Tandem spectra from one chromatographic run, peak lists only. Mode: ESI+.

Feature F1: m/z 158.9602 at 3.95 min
intense (33-100%) at m/z 72.9316, 76.9256, 77.0334, 89.0359, 91.0534, 105.0666, 117.0298, 119.0819.
moderate (8-33%) at m/z 115.0505, 117.9570.

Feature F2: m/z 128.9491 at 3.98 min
intense (33-100%) at m/z 69.9875, 91.0495, 98.9600, 100.9526, 115.9631, 124.9652.
moderate (8-33%) at m/z 97.9489, 102.0370, 117.9570, 127.0508.

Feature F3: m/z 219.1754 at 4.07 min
intense (33-100%) at m/z 81.0648, 91.0514, 93.0658, 95.0843, 105.0687, 109.0981, 119.0842, 121.1001, 145.1003, 219.1754.

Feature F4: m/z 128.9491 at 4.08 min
intense (33-100%) at m/z 78.9944, 91.0514, 97.9509, 98.9580, 113.9644, 115.9631, 124.9606.
moderate (8-33%) at m/z 69.9892, 100.9547, 117.9503.

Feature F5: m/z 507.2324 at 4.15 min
intense (33-100%) at m/z 303.0858, 327.1959, 355.1917.
moderate (8-33%) at m/z 151.0383, 153.0542, 177.1637, 304.0911, 328.1996, 507.2370.
faint (0-8%) at m/z 356.1950.

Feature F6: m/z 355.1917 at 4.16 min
intense (33-100%) at m/z 151.0383.
moderate (8-33%) at m/z 153.0542, 163.0389, 177.1664, 355.1917.
faint (0-8%) at m/z 152.0433, 327.1959.

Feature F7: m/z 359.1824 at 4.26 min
intense (33-100%) at m/z 359.1824.
moderate (8-33%) at m/z 299.1624.
faint (0-8%) at m/z 157.1005, 185.1387, 300.1683, 301.1972, 319.1152, 327.1626.

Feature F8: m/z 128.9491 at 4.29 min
intense (33-100%) at m/z 91.0495, 97.9489, 98.9580, 102.0411, 115.9609, 124.9629, 127.0508.
moderate (8-33%) at m/z 77.0316, 113.9644, 117.9548.

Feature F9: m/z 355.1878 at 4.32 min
intense (33-100%) at m/z 151.0383.
moderate (8-33%) at m/z 153.0542, 177.1637, 355.1917.
faint (0-8%) at m/z 152.0408, 163.0363.

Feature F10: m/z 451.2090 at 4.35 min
intense (33-100%) at m/z 375.0115, 451.2047.
moderate (8-33%) at m/z 163.0415, 197.0653, 271.1429, 351.0661, 355.7858, 413.1069, 419.1674, 446.9987.

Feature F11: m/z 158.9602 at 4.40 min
intense (33-100%) at m/z 72.9316, 77.0334, 89.0340, 117.0321.
moderate (8-33%) at m/z 71.9232, 91.0534, 103.0502, 105.0687, 118.0370, 133.0639.

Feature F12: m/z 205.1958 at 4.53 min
intense (33-100%) at m/z 84.9574, 91.0495, 93.0678, 105.0666, 107.0814, 149.1307.
moderate (8-33%) at m/z 109.0960, 121.0978, 135.1182, 147.1160.

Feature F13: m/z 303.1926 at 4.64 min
intense (33-100%) at m/z 303.1891.
moderate (8-33%) at m/z 123.0420, 151.0333, 172.8652.
faint (0-8%) at m/z 109.0233, 128.8701, 137.0613, 190.8730, 217.8627, 287.1676.

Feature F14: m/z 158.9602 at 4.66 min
intense (33-100%) at m/z 72.9316, 77.0334, 89.0340, 90.0408, 103.0502, 118.0370, 133.0639.
moderate (8-33%) at m/z 79.0490, 91.0495, 117.0343.

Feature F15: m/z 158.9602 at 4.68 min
intense (33-100%) at m/z 71.9232, 72.9316, 77.0334, 79.0508, 89.0340, 90.0428, 91.0495, 103.0502, 118.0414, 133.0663.

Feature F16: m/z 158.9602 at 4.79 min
intense (33-100%) at m/z 77.0334, 89.0340, 90.0428, 103.0502, 118.0392, 133.0639.
moderate (8-33%) at m/z 79.0490, 91.0495, 105.0687.
faint (0-8%) at m/z 72.9316.

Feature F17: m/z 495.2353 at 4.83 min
intense (33-100%) at m/z 495.2353.
moderate (8-33%) at m/z 317.1700.
faint (0-8%) at m/z 91.0416, 163.0389, 286.9978, 299.1624, 318.1729, 319.1846, 408.0117, 463.2095.

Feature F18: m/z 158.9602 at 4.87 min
intense (33-100%) at m/z 72.9316, 77.0352, 79.0490, 89.0359, 90.0428, 103.0502, 118.0414, 133.0663.
moderate (8-33%) at m/z 91.0475, 105.0666.

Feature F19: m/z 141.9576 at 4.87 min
intense (33-100%) at m/z 60.9794, 62.9754, 100.9547, 102.0101, 104.0080.
moderate (8-33%) at m/z 59.9260, 98.9580, 115.0548, 122.0183.
faint (0-8%) at m/z 70.0063.

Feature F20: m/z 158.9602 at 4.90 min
intense (33-100%) at m/z 72.9316, 77.0334, 89.0340, 90.0447, 118.0414, 133.0639.
moderate (8-33%) at m/z 71.9250, 79.0508, 103.0502, 117.0298.

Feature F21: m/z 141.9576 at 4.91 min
intense (33-100%) at m/z 60.9810, 62.9770, 100.9547, 104.0038.
moderate (8-33%) at m/z 59.9229, 98.9580, 102.0122, 120.0216.
faint (0-8%) at m/z 102.9506, 115.0548.

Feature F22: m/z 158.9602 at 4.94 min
intense (33-100%) at m/z 71.9250, 72.9333, 77.0352, 89.0340, 118.0414, 133.0616.
moderate (8-33%) at m/z 55.9284, 89.9341, 90.0428, 117.0365.

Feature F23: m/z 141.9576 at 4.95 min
intense (33-100%) at m/z 60.9794, 62.9770, 100.9547, 102.0101, 104.0059.
moderate (8-33%) at m/z 59.9245, 70.0063, 98.9580, 115.0505, 128.0584.

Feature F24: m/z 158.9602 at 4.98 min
intense (33-100%) at m/z 71.9267, 72.9333, 77.0334, 89.0378, 91.0534, 118.0392, 133.0616.
moderate (8-33%) at m/z 89.9360, 106.9861, 135.0397.

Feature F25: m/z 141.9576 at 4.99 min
intense (33-100%) at m/z 60.9794, 100.9526, 102.0122, 104.0038.
moderate (8-33%) at m/z 59.9213, 62.9754, 66.9365, 102.9485, 115.0483, 128.0607.

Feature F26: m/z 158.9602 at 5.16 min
intense (33-100%) at m/z 72.9333, 77.0334, 79.0508, 89.0340, 90.0408, 103.0502, 118.0392, 133.0663.
moderate (8-33%) at m/z 71.9250, 106.9882.

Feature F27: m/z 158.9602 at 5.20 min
intense (33-100%) at m/z 72.9298, 77.0334, 89.0359, 90.0428, 118.0392, 133.0616.
moderate (8-33%) at m/z 71.9250, 79.0453, 89.9380, 103.0523.

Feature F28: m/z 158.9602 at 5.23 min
intense (33-100%) at m/z 72.9316, 89.0359, 90.0428, 118.0370, 133.0569.
moderate (8-33%) at m/z 71.9250, 77.0334, 89.9360, 90.9362, 117.0321.

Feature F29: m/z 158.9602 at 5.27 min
intense (33-100%) at m/z 72.9333, 89.0359, 89.9360.
moderate (8-33%) at m/z 71.9232, 76.9310, 77.0334, 103.0502, 117.0298, 118.0370, 133.0616.

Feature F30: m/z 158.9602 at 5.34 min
intense (33-100%) at m/z 72.9316, 89.0320, 89.9360, 103.0482.
moderate (8-33%) at m/z 71.9250, 76.9292, 77.0334, 79.9503, 117.0321, 133.0686.

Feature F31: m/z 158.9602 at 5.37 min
intense (33-100%) at m/z 72.9316, 89.0340.
moderate (8-33%) at m/z 60.9794, 71.9250, 76.9274, 77.0334, 90.0389, 117.0321, 118.0392, 133.0639.

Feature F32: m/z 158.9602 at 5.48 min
intense (33-100%) at m/z 72.9316, 77.0334, 79.0508, 89.0359, 90.0428, 103.0502, 118.0392, 133.0639.
moderate (8-33%) at m/z 71.9215, 117.0276.

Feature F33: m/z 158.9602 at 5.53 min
intense (33-100%) at m/z 72.9333, 77.0334, 79.0508, 89.0340, 90.0428, 103.0523, 118.0392, 133.0616.
moderate (8-33%) at m/z 105.0666, 135.0445.

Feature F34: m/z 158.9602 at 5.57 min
intense (33-100%) at m/z 77.0334, 79.0490, 89.0340, 90.0428, 103.0523, 118.0392, 133.0639.
moderate (8-33%) at m/z 91.0495, 102.0432, 105.0687.

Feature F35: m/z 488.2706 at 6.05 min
intense (33-100%) at m/z 317.1809, 349.1595, 488.2661.
moderate (8-33%) at m/z 318.1838, 335.2503, 349.6605.
faint (0-8%) at m/z 85.0235, 167.0714, 219.0512, 350.1658.

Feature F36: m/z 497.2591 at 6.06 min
intense (33-100%) at m/z 85.0235, 107.0877, 131.0769, 169.1140, 225.0453, 237.0400, 332.1630, 333.1482, 335.2503, 377.2654.

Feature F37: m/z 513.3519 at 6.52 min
intense (33-100%) at m/z 187.0367, 513.3566.
moderate (8-33%) at m/z 349.3048.
faint (0-8%) at m/z 188.0426.

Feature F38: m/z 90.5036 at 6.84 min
intense (33-100%) at m/z 65.0316.
moderate (8-33%) at m/z 53.0152, 62.0080, 66.0421, 72.0326, 77.0352.
faint (0-8%) at m/z 60.9810, 76.0201.

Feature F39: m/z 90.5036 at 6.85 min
intense (33-100%) at m/z 65.0250.
moderate (8-33%) at m/z 62.0096, 66.0355, 71.9059, 77.0369, 82.0127, 83.0090.
faint (0-8%) at m/z 63.0192.

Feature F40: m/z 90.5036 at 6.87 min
intense (33-100%) at m/z 62.0096, 65.0349.
moderate (8-33%) at m/z 53.0107, 59.9910, 61.0065, 66.0322, 77.0334, 82.0109.

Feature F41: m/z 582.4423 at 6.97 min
intense (33-100%) at m/z 119.0842, 145.1003, 171.1156, 185.1331, 318.2094, 325.2373, 338.2654, 339.2709, 430.3293, 490.3752.

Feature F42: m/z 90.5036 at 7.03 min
intense (33-100%) at m/z 65.0332.
moderate (8-33%) at m/z 63.0176, 66.0438, 67.0370, 77.0316, 78.0298, 82.0146, 85.9335.

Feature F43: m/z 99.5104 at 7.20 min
intense (33-100%) at m/z 62.9591, 80.9709.
moderate (8-33%) at m/z 56.9493, 58.0245, 61.0017, 69.0202, 70.0611, 74.0984, 77.0298.
faint (0-8%) at m/z 97.9793.

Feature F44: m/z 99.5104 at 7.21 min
intense (33-100%) at m/z 62.9575, 80.9672.
moderate (8-33%) at m/z 59.9910, 61.0017, 62.0064, 69.0287, 72.0795, 74.0896, 76.0219.
faint (0-8%) at m/z 63.9584.

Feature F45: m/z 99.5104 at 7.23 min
intense (33-100%) at m/z 80.9635.
moderate (8-33%) at m/z 58.0198, 62.9575, 77.0369, 82.9792.
faint (0-8%) at m/z 61.0033, 70.0286, 82.0591.

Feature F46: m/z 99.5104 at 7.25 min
intense (33-100%) at m/z 62.9510, 80.9709.
moderate (8-33%) at m/z 58.0183, 61.0017, 62.0112, 69.0287, 70.0663, 74.0878, 77.0334, 82.0553.

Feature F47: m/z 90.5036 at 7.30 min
intense (33-100%) at m/z 53.0107, 63.0079, 65.0283, 66.0405, 67.0253, 72.0396, 77.0334, 82.0090.
moderate (8-33%) at m/z 79.0380.

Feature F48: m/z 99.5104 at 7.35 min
intense (33-100%) at m/z 62.0112, 62.9559, 80.9690.
moderate (8-33%) at m/z 51.0154, 58.0230, 65.9623, 69.0304, 70.0577, 76.0326, 82.0072.

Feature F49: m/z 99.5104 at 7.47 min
intense (33-100%) at m/z 80.9690.
moderate (8-33%) at m/z 58.0198, 60.9969, 62.9559, 72.0760, 76.0273.
faint (0-8%) at m/z 62.0064, 70.0218, 74.0121, 82.0591.

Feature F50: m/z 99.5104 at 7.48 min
intense (33-100%) at m/z 80.9672.
moderate (8-33%) at m/z 58.0230, 60.9985, 62.0064, 62.9494, 76.0201, 82.9755.
faint (0-8%) at m/z 69.0406, 72.0778, 82.0646.

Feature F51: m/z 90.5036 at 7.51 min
intense (33-100%) at m/z 61.0033, 63.0160, 65.0332, 82.0090.
moderate (8-33%) at m/z 62.0032, 67.0353.

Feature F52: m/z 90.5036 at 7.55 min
intense (33-100%) at m/z 63.0111, 65.0332, 82.0090.
moderate (8-33%) at m/z 53.0107, 62.0144, 66.0305, 78.0316.
faint (0-8%) at m/z 58.0230.

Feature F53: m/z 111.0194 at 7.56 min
intense (33-100%) at m/z 98.9580, 100.9547.
moderate (8-33%) at m/z 53.0107, 57.9310, 72.9333, 81.9349, 91.0124, 97.9529, 99.9620, 102.9506.

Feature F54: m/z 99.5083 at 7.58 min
intense (33-100%) at m/z 80.9690.
moderate (8-33%) at m/z 58.0245, 60.9985, 62.9591, 65.9590, 70.0560, 76.0255, 82.0109, 83.0650, 85.0838.

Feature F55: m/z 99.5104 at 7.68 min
intense (33-100%) at m/z 62.9559, 80.9709.
moderate (8-33%) at m/z 50.0103, 59.9958, 62.0080, 65.9657, 67.0337, 69.0253, 74.0860.
faint (0-8%) at m/z 60.9985.

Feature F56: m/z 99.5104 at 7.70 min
intense (33-100%) at m/z 61.0017, 80.9672.
moderate (8-33%) at m/z 62.9543, 65.9623, 69.0287, 70.0629, 72.0760, 76.0291, 77.0316, 82.0090.

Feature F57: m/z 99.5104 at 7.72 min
intense (33-100%) at m/z 80.9709.
moderate (8-33%) at m/z 58.0230, 59.0202, 61.0017, 62.9575, 76.0237, 82.0572.
faint (0-8%) at m/z 67.0320, 69.0304, 70.0235.

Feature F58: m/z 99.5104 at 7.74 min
intense (33-100%) at m/z 80.9727.
moderate (8-33%) at m/z 59.0249, 61.0049, 62.9591, 70.0115, 72.0778, 74.0913, 84.9442.
faint (0-8%) at m/z 62.0064, 82.9736.

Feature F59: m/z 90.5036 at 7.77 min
intense (33-100%) at m/z 53.0092, 65.0332, 66.0372, 82.0109.
moderate (8-33%) at m/z 67.0370, 77.0334.

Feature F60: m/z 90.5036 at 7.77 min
intense (33-100%) at m/z 79.0253.
moderate (8-33%) at m/z 53.0316, 65.0332, 66.0388, 67.0320, 78.0460, 82.0090.
faint (0-8%) at m/z 62.0064, 77.0334.

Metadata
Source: Tasmannia piperita
Acquired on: Xevo G2 XS Tof
Preparation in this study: Plant extract analysed by UPLC-QTOF (Xevo G2 XS) in data-dependent acquisition mode.
Sample: material: plant extract; method: collision energy ramp 15-30 V
Study: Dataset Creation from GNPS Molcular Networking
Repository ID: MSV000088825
